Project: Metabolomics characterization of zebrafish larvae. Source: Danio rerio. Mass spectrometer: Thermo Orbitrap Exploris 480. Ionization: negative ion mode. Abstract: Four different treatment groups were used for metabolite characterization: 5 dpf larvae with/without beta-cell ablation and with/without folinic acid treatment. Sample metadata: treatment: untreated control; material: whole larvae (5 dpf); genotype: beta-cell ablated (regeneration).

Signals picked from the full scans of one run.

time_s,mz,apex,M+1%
126,284.096,7.9e4,-
126,162.023,7.4e4,-
126,150.042,5.8e4,-
126,344.153,5.5e5,22
126,137.024,4.6e5,-
126,343.158,3.9e5,-
126,372.185,3.7e5,19
126,474.217,3.6e5,28
126,255.033,3.1e5,-
126,343.086,3.1e5,-
126,449.150,2.7e5,-
126,358.105,2.6e5,-
126,362.201,2.0e5,-
126,442.227,1.9e5,31
126,468.242,1.1e5,-
126,326.122,1.1e5,-
126,232.547,8.0e4,-
126,518.243,7.3e4,-
126,430.190,7.3e4,-
126,466.226,6.8e4,-
126,797.560,6.0e4,-
127,529.284,5.6e5,32
127,364.216,5.0e5,24
127,233.155,4.1e5,18
127,104.025,3.7e5,-
127,95.025,2.8e5,-
127,341.160,2.6e5,-
127,195.139,2.5e5,-
127,224.541,2.5e5,21
127,527.269,1.8e5,34
127,332.154,1.8e5,-
127,464.105,1.3e5,-
127,241.087,1.3e5,-
127,446.258,9.2e4,-
127,420.242,7.1e4,-
127,94.013,6.5e4,-
127,305.125,6.1e4,-
127,270.081,5.7e4,-
128,256.029,2.0e5,-
128,236.078,1.7e5,-
128,296.119,1.6e5,-
128,159.066,1.5e5,-
128,360.185,1.4e5,-
128,236.060,1.3e5,-
128,423.221,1.2e5,-
128,362.106,1.1e5,-
128,260.096,1.0e5,-
128,247.170,9.3e4,-
128,158.939,7.3e4,-
128,470.222,7.3e4,-
128,224.803,6.4e4,-
128,283.243,6.2e4,-
128,289.181,6.0e4,-
128,243.197,5.5e4,-
128,244.970,5.5e4,-
128,368.154,5.3e4,-
128,348.185,5.7e5,19
128,275.165,5.1e5,19
128,251.093,1.1e5,-
128,275.202,8.5e4,-
128,146.035,5.3e4,-
129,298.248,3.1e5,-
129,296.096,1.5e5,-
129,223.134,1.3e5,-
129,239.108,1.3e5,-
129,315.233,7.9e4,-
129,239.202,7.9e4,-
129,240.871,5.8e4,-
130,303.233,2.5e5,25
130,135.895,1.9e5,-
130,368.131,1.3e5,-
130,348.149,1.3e5,-
130,271.155,1.3e5,-
130,666.086,1.2e5,-
130,311.259,1.2e5,-
130,525.253,8.7e4,-
131,295.228,4.9e5,21
131,271.933,2.5e5,-
131,207.103,2.2e5,-
131,79.958,1.3e5,-
131,295.134,1.1e5,-
131,345.022,9.0e4,-
131,322.239,8.4e4,-
131,228.993,8.3e4,-
131,389.161,7.1e4,-
131,223.570,6.2e4,-
131,778.514,6.1e4,-
131,137.892,5.8e4,-
131,239.995,5.6e4,-
131,114.934,5.4e4,-
131,301.121,5.6e5,19
131,253.217,5.3e5,21
131,199.170,5.1e5,-
131,329.249,4.9e5,29
131,241.217,4.4e5,-
131,249.186,2.5e5,-
131,591.390,2.4e5,47
131,357.149,2.2e5,23
131,265.181,2.2e5,-
131,213.186,2.1e5,-
131,346.133,1.6e5,-
131,329.143,1.6e5,-
131,459.296,1.5e5,-
131,193.160,1.4e5,-
131,250.092,1.3e5,-
131,294.081,1.3e5,-
131,193.123,1.2e5,-
131,180.034,1.1e5,-
131,173.007,1.0e5,-
131,225.186,1.0e5,-
131,545.315,1.0e5,-
131,329.123,9.9e4,-
131,300.012,9.9e4,-
131,323.173,8.8e4,-
131,77.015,8.0e4,-
131,393.101,7.9e4,-
131,325.275,7.2e4,-
131,442.190,6.7e4,-
131,258.153,6.6e4,-
131,329.936,5.3e4,-
132,313.181,3.8e5,29
132,299.259,2.9e5,-
132,270.207,2.5e5,-
132,587.359,1.9e5,-
132,389.091,1.7e5,-
132,778.420,8.9e4,-
132,358.170,7.0e4,-
132,341.270,6.8e4,-
133,227.997,5.2e5,-
133,577.374,2.8e5,41
133,307.954,1.2e5,-
133,309.207,1.1e5,-
133,160.935,9.1e4,-
133,485.069,8.4e4,-
133,417.159,8.0e4,-
133,215.129,6.7e4,-
133,136.892,5.3e5,-
133,260.060,4.6e5,-
133,249.100,3.7e5,-
133,220.147,3.0e5,-
133,246.081,2.7e5,-
133,283.228,2.0e5,29
133,267.196,1.8e5,-
133,194.906,1.8e5,-
133,246.008,1.5e5,-
133,153.982,1.5e5,-
133,241.022,1.4e5,-
133,403.066,1.4e5,-
133,132.900,1.2e5,-
133,406.227,1.1e5,-
133,154.471,9.8e4,-
133,356.117,8.4e4,-
133,339.290,8.3e4,-
133,390.196,5.9e4,-
134,322.169,4.4e5,-
134,164.074,4.2e5,-
134,431.265,3.6e5,20
134,225.150,3.5e5,-
134,445.281,2.7e5,29
134,207.139,2.4e5,-
134,351.220,2.3e5,-
134,305.249,2.3e5,-
134,264.091,2.0e5,-
134,267.233,1.9e5,-
134,388.156,1.7e5,-
134,324.254,1.7e5,-
134,244.138,1.7e5,-
134,370.133,1.5e5,-
134,365.270,1.5e5,-
134,100.934,1.3e5,-
134,321.063,1.2e5,-
134,215.165,1.2e5,-
134,366.156,1.1e5,-
134,299.186,1.1e5,-
134,392.211,1.0e5,-
134,144.923,1.0e5,-
134,519.203,9.0e4,-
134,429.250,8.9e4,-
134,229.144,8.6e4,-
134,285.171,7.6e4,-
134,353.161,7.2e4,-
135,291.160,5.9e5,-
135,555.272,5.9e5,30
135,545.279,5.3e5,39
135,630.485,3.9e5,33
135,236.096,3.0e5,-
135,366.192,2.7e5,30
135,295.155,2.6e5,-
135,256.065,2.6e5,-
135,197.097,2.5e5,-
135,185.155,2.1e5,-
135,267.160,2.1e5,-
135,350.161,2.1e5,-
135,440.211,2.0e5,-
135,307.155,2.0e5,-
135,410.221,1.8e5,-
135,301.238,1.8e5,-
135,339.181,1.8e5,-
135,359.165,1.6e5,-
135,389.068,1.5e5,-
